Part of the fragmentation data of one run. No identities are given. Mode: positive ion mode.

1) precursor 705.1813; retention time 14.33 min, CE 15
107.846 (7), 124.161 (6), 137.129 (6), 145.929 (6), 155.136 (8), 160.994 (6), 176.793 (8), 204.907 (6), 705.181 (999)

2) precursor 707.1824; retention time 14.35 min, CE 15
110.061 (18), 110.070 (22), 113.072 (19), 120.081 (26), 126.055 (24), 129.102 (33), 130.051 (19), 138.052 (21), 167.092 (18), 185.089 (20), 207.068 (20), 227.116 (18), 251.152 (22), 265.986 (21), 278.291 (24), 487.494 (21), 502.243 (19), 511.594 (21), 535.789 (20), 553.997 (25), 575.047 (29), 587.322 (19), 599.477 (32), 603.534 (28), 605.527 (19), 627.318 (22), 642.918 (19), 655.661 (20), 655.738 (37), 662.353 (24), 666.606 (46), 697.121 (19), 700.330 (18), 701.201 (20), 705.178 (41), 707.182 (999)

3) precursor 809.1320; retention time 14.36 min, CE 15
110.069 (896), 120.079 (487), 129.101 (482), 129.105 (377), 136.076 (655), 173.128 (407), 193.049 (365), 195.108 (373), 220.823 (379), 238.090 (388), 445.248 (365), 530.914 (383), 572.764 (620), 628.289 (554), 673.730 (530), 689.207 (563), 705.112 (360), 706.683 (611), 730.181 (440), 732.691 (426), 735.009 (360), 736.163 (535), 757.009 (620), 758.989 (540), 765.385 (426), 774.372 (388), 779.868 (483), 782.387 (388), 784.302 (724), 787.756 (360), 794.233 (876), 801.308 (999), 801.487 (393), 802.291 (473), 806.613 (360), 809.124 (990)

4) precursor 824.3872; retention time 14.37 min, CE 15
110.072 (862), 129.101 (999), 213.088 (488), 237.075 (426), 257.940 (770), 350.156 (467), 582.613 (400), 590.773 (400), 655.641 (539), 672.714 (390), 678.299 (456), 691.141 (585), 704.647 (447), 708.467 (380), 717.872 (600), 722.135 (529), 734.776 (590), 736.114 (529), 741.639 (447), 742.974 (416), 759.664 (765), 763.669 (600), 772.248 (519), 782.627 (416), 783.385 (576), 785.349 (519), 794.697 (421), 798.217 (354), 811.368 (508), 817.443 (406), 818.002 (508), 819.831 (436), 820.032 (406), 820.760 (837), 821.042 (472), 821.672 (642)

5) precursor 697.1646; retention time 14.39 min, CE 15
102.111 (651), 104.089 (572), 105.053 (418), 110.069 (432), 111.151 (437), 119.867 (517), 128.120 (621), 129.102 (799), 130.107 (596), 136.038 (422), 144.054 (517), 151.053 (835), 151.920 (601), 153.816 (999), 160.191 (760), 169.811 (785), 196.158 (673), 201.242 (457), 204.104 (577), 205.030 (616), 233.016 (437), 296.992 (656), 302.705 (860), 342.965 (825), 346.127 (537), 377.184 (621), 379.694 (656), 380.998 (428), 417.024 (447), 500.498 (517), 540.235 (522), 550.191 (696), 553.282 (422), 662.622 (507), 679.422 (720), 684.862 (432)

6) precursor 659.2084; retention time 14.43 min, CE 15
109.102 (72), 110.071 (34), 121.028 (203), 129.103 (56), 139.040 (59), 149.023 (999), 150.028 (65), 193.049 (653), 212.138 (33), 237.077 (167), 257.123 (54), 301.143 (92), 325.067 (43), 341.057 (38), 341.065 (161), 341.074 (69), 342.070 (38), 385.088 (37), 385.097 (44), 452.738 (42), 495.262 (30), 533.105 (142), 534.116 (46), 552.819 (34), 560.974 (32), 582.005 (54), 659.210 (410)

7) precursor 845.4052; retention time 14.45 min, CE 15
110.070 (795), 120.082 (553), 129.101 (982), 136.076 (813), 159.093 (539), 193.052 (698), 240.131 (439), 618.304 (447), 652.312 (456), 654.370 (600), 654.624 (700), 673.348 (708), 694.698 (659), 699.553 (491), 709.606 (808), 739.034 (890), 748.638 (456), 750.367 (474), 776.074 (548), 797.433 (478), 800.933 (469), 800.983 (465), 801.502 (461), 802.112 (617), 802.676 (552), 803.192 (999), 803.325 (569), 803.746 (530), 811.570 (534), 816.788 (447), 817.809 (548), 835.427 (452), 839.651 (508), 841.836 (487), 843.559 (465), 845.397 (468)

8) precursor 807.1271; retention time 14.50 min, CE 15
120.082 (112), 129.101 (138), 129.105 (148), 133.852 (168), 184.074 (72), 208.916 (127), 237.139 (80), 468.255 (79), 562.021 (74), 609.499 (72), 631.953 (69), 690.291 (71), 705.863 (68), 707.830 (101), 713.521 (94), 732.419 (102), 732.889 (76), 735.347 (74), 753.385 (70), 753.956 (80), 755.393 (80), 759.927 (142), 760.889 (81), 763.023 (69), 769.814 (72), 781.771 (86), 785.377 (126), 787.816 (81), 793.312 (80), 799.880 (71), 800.224 (122), 802.016 (77), 802.188 (68), 802.275 (73), 802.717 (150), 807.131 (999)

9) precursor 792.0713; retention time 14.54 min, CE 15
100.918 (142), 105.964 (172), 105.980 (126), 110.072 (216), 120.082 (164), 129.103 (726), 158.119 (140), 163.910 (140), 185.136 (117), 194.798 (136), 213.088 (117), 226.116 (172), 226.121 (125), 281.226 (144), 291.870 (255), 355.156 (114), 448.870 (132), 699.861 (162), 724.833 (130), 741.747 (157), 748.727 (114), 752.539 (123), 769.496 (118), 771.667 (152), 772.942 (153), 773.638 (123), 775.486 (114), 778.344 (121), 786.727 (165), 789.160 (162), 789.403 (123), 792.060 (999)

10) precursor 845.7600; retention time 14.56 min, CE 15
110.071 (490), 129.099 (593), 129.104 (651), 193.049 (508), 654.718 (721), 659.009 (553), 667.374 (445), 683.821 (500), 711.937 (814), 754.167 (999), 764.651 (535), 764.732 (513), 766.057 (637), 769.157 (628), 796.447 (460), 798.569 (455), 799.440 (606), 802.676 (722), 802.781 (553), 802.827 (606), 803.444 (446), 804.405 (486), 805.536 (853), 807.311 (490), 814.407 (817), 816.805 (442), 819.691 (535), 819.948 (517), 825.071 (460), 828.223 (482), 828.706 (584), 833.666 (566), 834.814 (522), 841.459 (597), 842.014 (455), 842.284 (646)

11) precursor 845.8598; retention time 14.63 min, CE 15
120.081 (379), 129.101 (999), 680.865 (410), 708.645 (455), 724.757 (424), 754.539 (393), 763.149 (545), 769.848 (393), 775.912 (417), 795.863 (593), 800.592 (376), 803.067 (376), 803.549 (407), 805.188 (581), 808.052 (497), 811.038 (545), 816.062 (717), 822.379 (517), 825.604 (588), 829.069 (459), 829.453 (483), 830.095 (645), 831.310 (614), 832.731 (766), 834.167 (479), 835.222 (497), 840.105 (724), 840.775 (569), 841.037 (376), 841.367 (379), 841.931 (410), 843.643 (548), 843.802 (459), 844.048 (542), 844.065 (421)

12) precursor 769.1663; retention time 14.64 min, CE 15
110.069 (67), 120.080 (32), 121.031 (40), 129.103 (96), 136.072 (34), 147.044 (36), 149.023 (585), 193.049 (999), 194.054 (104), 201.128 (33), 272.142 (32), 365.839 (35), 385.087 (68), 386.087 (32), 467.552 (36), 594.352 (33), 647.329 (32), 650.989 (49), 657.933 (33), 679.773 (44), 690.331 (37), 690.706 (42), 706.599 (40), 713.911 (36), 732.388 (35), 742.397 (37), 747.384 (35), 747.897 (40), 751.513 (42), 760.978 (43), 762.733 (35), 762.854 (33), 764.950 (40), 766.734 (38), 769.162 (107), 769.177 (124)

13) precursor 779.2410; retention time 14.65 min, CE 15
110.071 (425), 110.074 (158), 120.078 (251), 136.076 (320), 167.079 (205), 235.121 (173), 240.132 (283), 269.125 (156), 321.155 (147), 350.191 (142), 369.707 (173), 510.286 (152), 528.295 (204), 572.267 (161), 589.994 (223), 590.786 (209), 636.043 (277), 650.802 (173), 655.161 (156), 659.515 (268), 666.885 (173), 683.868 (242), 687.355 (258), 690.308 (211), 698.143 (190), 726.883 (220), 731.362 (187), 745.637 (263), 751.398 (247), 765.070 (171), 766.595 (199), 772.086 (156), 773.645 (183), 773.724 (209), 774.397 (175), 779.240 (999)

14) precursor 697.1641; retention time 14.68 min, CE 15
100.878 (725), 109.976 (748), 109.998 (523), 110.037 (376), 110.072 (471), 126.091 (376), 132.835 (542), 132.910 (570), 133.941 (438), 134.870 (488), 143.131 (465), 165.074 (628), 165.208 (403), 165.854 (388), 177.175 (639), 182.042 (624), 187.963 (442), 188.875 (546), 194.053 (391), 199.164 (407), 200.092 (879), 223.806 (399), 234.766 (376), 271.321 (395), 284.803 (570), 284.885 (550), 319.885 (709), 324.807 (578), 329.353 (430), 353.814 (453), 470.750 (457), 475.549 (395), 640.544 (500), 669.334 (407), 697.159 (744), 697.171 (999)

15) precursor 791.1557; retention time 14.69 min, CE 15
110.073 (44), 120.080 (42), 122.945 (40), 129.101 (82), 129.106 (25), 136.076 (29), 155.084 (34), 226.115 (32), 240.132 (25), 591.843 (25), 639.586 (24), 667.464 (22), 671.143 (27), 687.189 (30), 687.349 (26), 712.795 (25), 727.886 (22), 730.946 (28), 742.170 (27), 743.161 (32), 745.156 (42), 748.420 (22), 748.678 (23), 763.671 (30), 774.220 (29), 776.167 (23), 776.655 (22), 779.903 (24), 780.500 (26), 783.359 (26), 786.396 (24), 788.071 (23), 788.393 (32), 789.062 (27), 789.216 (28), 791.153 (999)

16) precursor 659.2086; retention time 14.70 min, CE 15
109.100 (50), 121.029 (105), 129.103 (53), 149.023 (999), 150.026 (71), 193.048 (482), 193.055 (124), 194.051 (63), 237.076 (80), 257.117 (39), 301.138 (57), 325.071 (43), 341.062 (125), 342.063 (35), 385.093 (94), 388.685 (31), 493.175 (56), 533.113 (81), 614.760 (32), 633.601 (34), 652.542 (36), 659.209 (519)

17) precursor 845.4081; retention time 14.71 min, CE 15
110.073 (273), 120.080 (452), 129.101 (999), 136.074 (358), 295.182 (247), 367.184 (283), 436.214 (299), 675.353 (383), 716.620 (250), 742.086 (247), 783.372 (250), 787.908 (308), 790.170 (472), 791.745 (250), 793.538 (308), 800.801 (611), 801.389 (299), 802.306 (410), 802.948 (281), 803.191 (897), 803.301 (331), 805.130 (281), 809.284 (284), 814.402 (491), 814.436 (280), 822.531 (370), 826.158 (327), 830.586 (376), 831.172 (586), 834.673 (365), 834.692 (386), 838.413 (382), 840.548 (373), 842.242 (284), 842.584 (388), 843.155 (268)

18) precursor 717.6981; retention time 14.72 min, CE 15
101.070 (186), 110.070 (292), 110.096 (125), 120.082 (159), 129.103 (999), 142.950 (134), 147.111 (127), 185.092 (213), 195.112 (238), 213.086 (134), 226.117 (305), 235.126 (117), 306.225 (180), 385.090 (205), 419.257 (177), 494.195 (129), 522.264 (129), 577.123 (145), 602.907 (129), 624.154 (136), 631.680 (125), 638.100 (136), 657.563 (136), 663.005 (134), 666.344 (171), 673.327 (177), 686.092 (154), 693.587 (230), 696.313 (155), 697.575 (163), 702.041 (129), 703.224 (186), 711.694 (204), 712.052 (132), 712.367 (229), 717.702 (881)

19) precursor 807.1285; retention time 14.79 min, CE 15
110.071 (206), 120.079 (160), 120.083 (271), 129.103 (354), 136.074 (133), 149.024 (214), 153.066 (118), 199.110 (141), 270.127 (125), 438.291 (167), 618.665 (134), 635.332 (127), 650.286 (168), 662.269 (127), 697.314 (173), 700.363 (143), 711.354 (124), 718.633 (148), 750.911 (122), 771.662 (206), 777.776 (139), 780.093 (172), 784.623 (148), 785.892 (170), 787.108 (125), 787.699 (149), 788.215 (199), 789.381 (144), 790.922 (158), 794.719 (199), 796.792 (165), 802.227 (127), 804.038 (220), 804.911 (143), 807.119 (999), 807.138 (534)

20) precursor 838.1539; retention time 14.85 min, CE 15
129.102 (583), 385.200 (589), 513.347 (589), 723.240 (627), 754.653 (788), 760.875 (546), 764.243 (534), 764.509 (633), 769.891 (627), 770.798 (540), 773.389 (608), 777.453 (540), 785.786 (695), 786.398 (732), 790.227 (559), 795.827 (509), 795.873 (614), 797.510 (509), 799.255 (689), 800.584 (608), 810.851 (769), 820.307 (962), 822.115 (875), 823.785 (739), 824.097 (534), 824.141 (999), 830.411 (546), 830.914 (633), 831.160 (552), 831.931 (726), 832.383 (850), 833.237 (695), 834.190 (695), 834.431 (874), 835.120 (515), 836.532 (627)

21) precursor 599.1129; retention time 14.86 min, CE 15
129.101 (49), 129.106 (49), 131.046 (38), 131.108 (51), 163.035 (107), 193.049 (78), 193.130 (42), 226.123 (61), 227.198 (36), 260.896 (36), 310.171 (36), 321.230 (42), 324.366 (47), 364.006 (39), 410.212 (92), 461.477 (36), 464.570 (47), 490.249 (93), 500.606 (42), 515.927 (47), 520.237 (72), 531.241 (68), 538.780 (50), 540.312 (67), 541.460 (55), 543.262 (45), 544.056 (78), 560.953 (67), 580.316 (74), 584.319 (68), 585.028 (39), 586.677 (94), 592.903 (74), 595.617 (40), 595.962 (38), 599.112 (999)

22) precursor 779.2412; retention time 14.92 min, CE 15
129.104 (325), 136.075 (258), 186.062 (131), 197.093 (129), 311.107 (131), 390.175 (146), 473.559 (188), 499.252 (131), 547.938 (207), 558.129 (123), 563.943 (176), 571.362 (127), 580.669 (133), 581.572 (148), 589.329 (193), 637.977 (144), 648.009 (123), 657.604 (144), 663.332 (123), 668.520 (125), 673.150 (157), 703.897 (163), 711.334 (152), 719.747 (150), 719.846 (123), 723.378 (162), 724.586 (186), 725.416 (125), 726.040 (123), 728.411 (129), 739.376 (167), 747.389 (271), 761.068 (220), 772.301 (157), 774.658 (140), 779.243 (999)

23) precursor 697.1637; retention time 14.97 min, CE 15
103.917 (419), 106.069 (393), 119.006 (426), 119.932 (384), 129.103 (284), 136.008 (339), 157.094 (513), 158.834 (310), 162.053 (319), 168.138 (360), 172.801 (464), 173.219 (474), 173.992 (284), 183.079 (342), 192.785 (539), 195.112 (435), 209.925 (297), 214.268 (497), 241.756 (380), 254.827 (293), 278.050 (410), 278.927 (332), 295.131 (329), 308.099 (374), 319.147 (364), 322.808 (419), 333.255 (403), 398.881 (358), 520.795 (568), 605.793 (287), 640.576 (397), 653.660 (948), 664.287 (290), 665.533 (439), 691.367 (442), 697.163 (999)

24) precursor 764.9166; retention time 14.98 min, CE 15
120.080 (212), 129.103 (421), 183.112 (159), 261.126 (264), 373.176 (157), 373.975 (257), 539.657 (179), 622.530 (188), 647.966 (360), 694.341 (161), 704.892 (165), 704.912 (199), 706.959 (159), 707.722 (337), 717.296 (181), 738.752 (274), 743.562 (161), 746.392 (215), 747.879 (279), 749.273 (292), 750.652 (195), 753.088 (293), 757.517 (215), 757.893 (163), 759.022 (297), 761.364 (204), 761.898 (221), 762.252 (174), 762.578 (279), 763.089 (159), 763.258 (487), 763.283 (260), 764.912 (999), 764.928 (721)

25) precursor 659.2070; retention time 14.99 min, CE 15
109.100 (46), 120.082 (32), 121.030 (252), 122.108 (104), 129.103 (116), 130.104 (30), 149.023 (999), 150.029 (41), 193.050 (618), 194.050 (44), 237.074 (41), 257.115 (72), 257.122 (36), 301.141 (97), 341.063 (254), 342.066 (40), 385.090 (166), 439.199 (31), 467.159 (33), 493.183 (44), 533.107 (141), 638.939 (85), 656.353 (32), 659.211 (409)

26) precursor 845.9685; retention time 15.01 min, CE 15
104.052 (494), 110.070 (569), 120.079 (665), 129.104 (783), 145.049 (703), 159.092 (457), 432.196 (507), 576.778 (512), 597.000 (487), 727.629 (527), 732.951 (542), 757.288 (452), 763.796 (552), 765.787 (678), 770.600 (592), 781.390 (648), 785.156 (552), 802.219 (733), 803.190 (884), 803.309 (658), 803.676 (999), 805.930 (467), 808.482 (477), 811.698 (700), 817.192 (437), 821.702 (552), 831.390 (492), 833.950 (738), 838.889 (487), 839.043 (507), 840.411 (437), 841.024 (467), 843.805 (582), 844.432 (470)

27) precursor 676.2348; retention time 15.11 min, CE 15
107.116 (34), 109.102 (121), 121.025 (36), 121.030 (134), 149.023 (999), 150.027 (129), 193.049 (740), 194.055 (102), 239.107 (72), 257.117 (73), 258.121 (46), 301.139 (124), 301.146 (188), 341.064 (386), 342.069 (39), 385.090 (515), 386.088 (61), 493.182 (105), 533.105 (155), 641.197 (85), 642.195 (48), 642.211 (32), 659.208 (835), 660.207 (308), 660.222 (169), 661.214 (90)

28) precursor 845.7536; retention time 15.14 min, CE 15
145.048 (554), 243.083 (531), 526.000 (568), 584.284 (495), 645.347 (390), 654.366 (427), 662.381 (372), 664.165 (436), 678.718 (463), 741.980 (372), 751.062 (413), 754.565 (531), 761.583 (440), 802.817 (699), 803.289 (413), 803.664 (404), 805.051 (458), 809.831 (449), 811.366 (418), 817.809 (509), 817.930 (368), 818.046 (817), 819.131 (672), 821.046 (400), 821.465 (381), 821.729 (400), 825.626 (722), 830.013 (436), 831.443 (413), 835.582 (427), 837.017 (613), 838.276 (377), 838.295 (440), 842.584 (550), 843.531 (395), 844.156 (999)

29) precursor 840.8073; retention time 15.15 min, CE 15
110.071 (849), 120.081 (476), 129.101 (571), 149.023 (435), 181.100 (401), 193.055 (449), 212.177 (428), 257.101 (439), 354.738 (455), 562.876 (632), 591.660 (510), 641.847 (523), 648.704 (503), 664.392 (835), 678.342 (414), 691.631 (455), 697.029 (516), 709.325 (645), 712.339 (442), 732.533 (516), 733.906 (455), 739.697 (414), 754.143 (642), 763.621 (611), 780.581 (469), 789.639 (999), 792.848 (544), 798.028 (761), 798.829 (510), 809.950 (544), 811.869 (802), 812.206 (455), 820.921 (557), 823.049 (659), 823.544 (727), 838.320 (421)

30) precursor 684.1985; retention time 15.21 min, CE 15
147.066 (248), 149.045 (93), 207.032 (492), 208.033 (37), 209.029 (37), 221.083 (438), 222.085 (109), 223.064 (33), 223.081 (41), 225.045 (42), 266.997 (385), 268.002 (49), 268.996 (61), 281.051 (239), 282.048 (49), 324.985 (93), 325.980 (48), 326.976 (42), 341.017 (999), 342.015 (300), 343.013 (147), 355.068 (326), 356.069 (136), 357.069 (46), 359.028 (35), 400.984 (137), 401.984 (35), 402.979 (34), 429.079 (119), 429.087 (312), 430.089 (201), 431.092 (73), 684.192 (33), 684.205 (77)

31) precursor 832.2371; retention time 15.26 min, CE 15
147.065 (266), 148.067 (51), 149.045 (47), 207.032 (171), 208.032 (52), 221.084 (528), 222.085 (111), 265.014 (34), 266.998 (313), 268.000 (70), 268.995 (38), 281.051 (743), 282.052 (159), 283.048 (109), 326.958 (39), 326.966 (83), 341.017 (276), 342.017 (88), 343.017 (56), 355.069 (999), 356.068 (371), 357.067 (162), 400.982 (90), 401.982 (43), 415.035 (117), 416.038 (49), 429.086 (71), 430.086 (42), 503.102 (63), 829.398 (32), 832.237 (78)

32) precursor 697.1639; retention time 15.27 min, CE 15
100.076 (54), 110.069 (63), 120.083 (111), 129.101 (67), 163.092 (49), 169.133 (66), 185.096 (61), 195.831 (70), 238.086 (93), 341.025 (62), 372.221 (64), 385.086 (61), 391.164 (50), 418.207 (67), 495.413 (52), 507.229 (52), 516.531 (54), 522.293 (86), 554.712 (90), 560.788 (80), 561.380 (89), 561.652 (95), 577.129 (54), 589.951 (50), 619.174 (61), 651.315 (165), 657.014 (83), 663.381 (57), 668.824 (83), 676.926 (58), 678.343 (103), 679.419 (61), 680.852 (61), 690.349 (54), 691.355 (82), 697.167 (999)

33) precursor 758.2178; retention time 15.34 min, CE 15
147.066 (251), 149.023 (95), 149.045 (52), 193.049 (113), 207.032 (186), 208.033 (45), 221.084 (289), 222.083 (35), 257.118 (38), 265.021 (33), 266.998 (131), 267.999 (33), 281.051 (999), 282.052 (250), 283.048 (107), 301.143 (64), 324.986 (61), 326.966 (182), 327.965 (51), 341.016 (445), 341.065 (55), 342.018 (123), 343.008 (31), 343.019 (30), 355.069 (160), 356.069 (54), 415.035 (118), 416.037 (54), 429.088 (151), 430.085 (44), 431.084 (31), 467.169 (64), 503.104 (125), 741.285 (111), 742.288 (53), 758.213 (81)

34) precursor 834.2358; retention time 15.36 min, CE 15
147.066 (310), 148.069 (58), 149.045 (75), 207.029 (109), 207.034 (161), 208.034 (79), 209.027 (74), 221.084 (585), 222.085 (202), 223.081 (148), 266.997 (480), 267.998 (103), 268.996 (127), 281.050 (869), 282.048 (293), 282.055 (171), 283.048 (347), 326.964 (130), 327.969 (81), 341.016 (292), 342.019 (172), 343.015 (160), 355.069 (999), 356.069 (641), 357.065 (560), 358.066 (111), 400.985 (117), 401.983 (113), 402.983 (99), 415.035 (128), 416.039 (69), 417.030 (62), 429.086 (89), 430.089 (88), 431.085 (77), 834.232 (169)

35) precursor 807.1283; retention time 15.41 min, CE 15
121.101 (39), 136.075 (44), 147.078 (51), 149.025 (151), 150.023 (61), 175.043 (62), 183.150 (37), 197.054 (43), 226.156 (42), 301.138 (112), 341.069 (45), 350.685 (67), 351.208 (42), 381.341 (38), 381.688 (49), 398.231 (39), 432.905 (46), 441.351 (40), 458.316 (39), 509.378 (42), 511.180 (38), 523.467 (62), 551.505 (42), 627.340 (55), 632.316 (37), 672.337 (37), 705.507 (39), 736.792 (57), 740.354 (41), 749.928 (38), 750.444 (40), 762.311 (44), 781.883 (70), 796.752 (55), 807.118 (999), 807.137 (878)

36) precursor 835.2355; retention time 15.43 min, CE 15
147.066 (383), 148.067 (98), 207.032 (298), 208.033 (179), 209.030 (71), 221.084 (722), 222.084 (366), 223.079 (162), 223.085 (126), 224.084 (70), 266.996 (214), 267.004 (153), 268.000 (227), 268.998 (163), 281.050 (780), 282.052 (549), 283.048 (659), 328.964 (202), 341.016 (280), 342.012 (156), 342.021 (102), 343.011 (145), 343.021 (70), 355.070 (999), 356.069 (767), 357.066 (942), 358.069 (262), 400.984 (100), 403.979 (78), 415.035 (68), 416.034 (74), 417.029 (96), 417.036 (101), 431.084 (87), 505.101 (75), 835.240 (269)

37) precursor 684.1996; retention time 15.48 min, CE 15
147.066 (226), 148.065 (40), 149.043 (63), 207.033 (317), 208.033 (65), 209.031 (31), 221.085 (454), 222.083 (59), 223.082 (73), 265.019 (38), 266.998 (307), 267.997 (31), 268.995 (49), 281.051 (261), 324.983 (123), 325.984 (41), 341.017 (999), 342.017 (390), 343.010 (80), 343.019 (90), 355.069 (304), 356.070 (128), 357.066 (123), 359.026 (46), 400.981 (121), 401.984 (62), 429.088 (498), 430.087 (213), 431.085 (70), 489.052 (31), 684.193 (78), 684.209 (48)

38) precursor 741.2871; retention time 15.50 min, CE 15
109.101 (434), 110.102 (76), 121.028 (188), 149.023 (999), 150.026 (170), 166.216 (54), 193.048 (813), 237.076 (261), 257.115 (98), 281.055 (52), 297.038 (53), 301.142 (359), 302.147 (73), 308.293 (52), 340.875 (67), 341.064 (258), 341.073 (120), 343.218 (64), 385.083 (52), 385.114 (56), 449.151 (97), 467.158 (106), 467.172 (91), 467.404 (114), 489.932 (80), 549.147 (81), 567.230 (63), 575.268 (86), 576.262 (67), 606.628 (107), 613.945 (89), 615.186 (63), 700.652 (73), 722.952 (55), 723.282 (61), 741.286 (979)

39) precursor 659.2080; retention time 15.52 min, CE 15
109.102 (75), 121.029 (189), 149.024 (999), 150.027 (66), 193.050 (815), 194.050 (54), 237.077 (33), 257.117 (94), 301.143 (73), 341.058 (74), 341.066 (260), 385.092 (144), 458.012 (38), 533.098 (127), 603.536 (44), 659.203 (347), 659.216 (351)

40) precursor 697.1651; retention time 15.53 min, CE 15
102.059 (84), 171.992 (61), 178.053 (59), 193.049 (76), 194.074 (61), 207.062 (65), 285.197 (67), 287.901 (87), 295.314 (95), 298.127 (63), 311.294 (200), 311.303 (60), 381.219 (74), 382.424 (65), 407.236 (67), 425.404 (72), 429.183 (59), 430.085 (60), 433.957 (122), 434.087 (61), 441.329 (87), 467.978 (114), 480.021 (78), 501.852 (59), 574.205 (67), 578.131 (65), 609.004 (63), 618.334 (93), 619.146 (59), 648.824 (76), 666.871 (78), 679.669 (160), 684.090 (127), 687.827 (74), 697.155 (412), 697.171 (999)

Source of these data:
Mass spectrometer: Waters SYNAPT G2-S
